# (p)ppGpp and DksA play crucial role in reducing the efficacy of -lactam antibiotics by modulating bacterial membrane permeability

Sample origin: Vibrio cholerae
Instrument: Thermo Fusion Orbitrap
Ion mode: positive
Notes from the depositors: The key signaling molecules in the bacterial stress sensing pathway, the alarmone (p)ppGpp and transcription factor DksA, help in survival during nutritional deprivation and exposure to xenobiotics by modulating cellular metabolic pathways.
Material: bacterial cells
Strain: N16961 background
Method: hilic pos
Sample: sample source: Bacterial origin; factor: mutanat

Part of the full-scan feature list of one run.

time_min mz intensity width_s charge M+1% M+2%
6.53 528.7646 4.1e4 12 - - -
6.53 216.1707 3.7e4 9 - - -
6.53 312.8269 3.4e4 21 - - -
6.53 339.1551 3.0e4 7 - - -
6.53 278.8809 3.0e4 23 - - -
6.53 272.8729 2.6e4 14 - - -
6.53 392.8318 2.4e4 12 - - -
6.53 664.6977 1.6e4 11 - - -
6.53 357.2497 1.4e4 9 - - -
6.53 101.0598 1.4e4 128 - - -
6.53 546.7365 1.4e4 11 - - -
6.53 116.0819 1.1e4 11 - - -
6.53 194.0326 1.0e4 21 - - -
6.53 648.7233 9.5e3 9 - - -
6.53 530.7625 9.4e3 11 - - -
6.53 370.8499 8.8e3 9 - - -
6.53 317.2184 7.5e3 7 - - -
6.53 290.9643 7.3e3 23 - - -
6.53 172.1526 7.2e3 36 - - -
6.53 81.0449 6.4e3 21 - - -
6.56 279.0934 6.5e4 211 1 24 -
6.56 176.8941 5.4e4 27 - - -
6.56 254.1612 3.5e4 9 - - -
6.56 416.9152 3.4e4 25 - - -
6.56 108.0557 3.1e4 39 - - -
6.56 414.8137 2.3e4 16 - - -
6.56 582.6945 2.0e4 12 - - -
6.56 484.7174 1.5e4 23 - - -
6.56 448.7595 1.5e4 18 - - -
6.56 246.1812 1.4e4 9 - - -
6.56 680.6712 1.2e4 11 - - -
6.56 702.6534 1.2e4 14 - - -
6.56 442.8712 9.6e3 18 - - -
6.56 133.0860 8.3e3 27 - - -
6.56 205.0859 7.9e3 37 - - -
6.56 568.7188 7.6e3 7 - - -
6.56 382.8499 7.4e3 11 - - -
6.56 520.6945 6.3e3 18 - - -
6.56 584.6925 6.2e3 12 - - -
6.56 230.9432 5.8e3 23 - - -
6.59 430.7876 5.6e4 16 - - -
6.59 186.1601 3.2e4 9 - - -
6.59 566.7206 2.9e4 12 - - -
6.59 468.7436 2.4e4 20 - - -
6.59 384.7613 2.3e4 25 - - -
6.59 146.0812 1.9e4 14 - - -
6.59 296.8530 1.9e4 18 - - -
6.59 142.9481 1.6e4 32 - - -
6.59 454.8712 1.3e4 30 - - -
6.59 360.9783 1.3e4 48 - - -
6.59 81.0530 1.3e4 51 - - -
6.59 432.7856 1.2e4 16 - - -
6.59 248.9327 1.2e4 14 - - -
6.59 164.1282 1.2e4 7 - - -
6.59 452.7696 1.1e4 20 - - -
6.59 438.8972 1.0e4 25 - - -
6.59 268.9461 9.5e3 32 - - -
6.59 718.6273 9.3e3 7 - - -
6.59 232.9015 8.5e3 30 - - -
6.59 112.0758 8.3e3 34 - - -
6.59 427.3784 7.7e3 28 - - -
6.59 558.6501 7.7e3 16 - - -
6.59 452.3220 7.4e3 34 - - -
6.59 426.8973 7.4e3 11 - - -
6.59 366.8760 6.8e3 9 - - -
6.59 226.1802 6.6e3 35 - - -
6.59 376.8579 6.5e3 11 - - -
6.62 550.7466 1.3e4 12 - - -
6.62 141.1638 1.3e4 50 - - -
6.62 542.6763 9.5e3 21 - - -
6.62 160.9201 9.4e3 12 - - -
6.62 282.2217 9.3e3 46 - - -
6.62 174.1601 8.3e3 32 - - -
6.62 334.8088 8.3e3 28 - - -
6.62 292.8182 8.1e3 23 - - -
6.62 604.6768 7.9e3 14 - - -
6.62 89.0598 7.7e3 35 - - -
6.62 334.3034 6.7e3 37 - - -
6.62 111.1169 5.8e3 34 - - -
6.65 332.8107 2.6e4 32 - - -
6.65 368.7874 2.4e4 28 - - -
6.65 304.1616 2.0e4 7 - - -
6.65 400.9413 1.5e4 30 - - -
6.65 263.2493 8.8e3 34 - - -
6.65 293.1748 8.5e3 48 - - -
6.65 242.0425 7.7e3 16 - - -
6.65 274.2741 7.1e3 28 - - -
6.65 189.1234 6.8e3 12 - - -
6.65 125.0710 5.8e3 32 - - -
6.68 168.1496 9.7e4 12 1 12 -
6.68 527.1584 6.6e4 7 - - -
6.68 487.1658 6.2e4 9 1 17 -
6.68 679.0652 5.2e4 9 - - -
6.68 325.1130 5.0e4 7 - - -
6.68 505.1762 4.0e4 7 - - -
6.68 663.0911 3.2e4 7 - - -
6.68 617.0649 2.8e4 7 - - -
6.68 276.1554 1.5e4 7 - - -
6.68 247.2268 1.5e4 90 - - -
6.68 574.8301 6.5e3 18 - - -
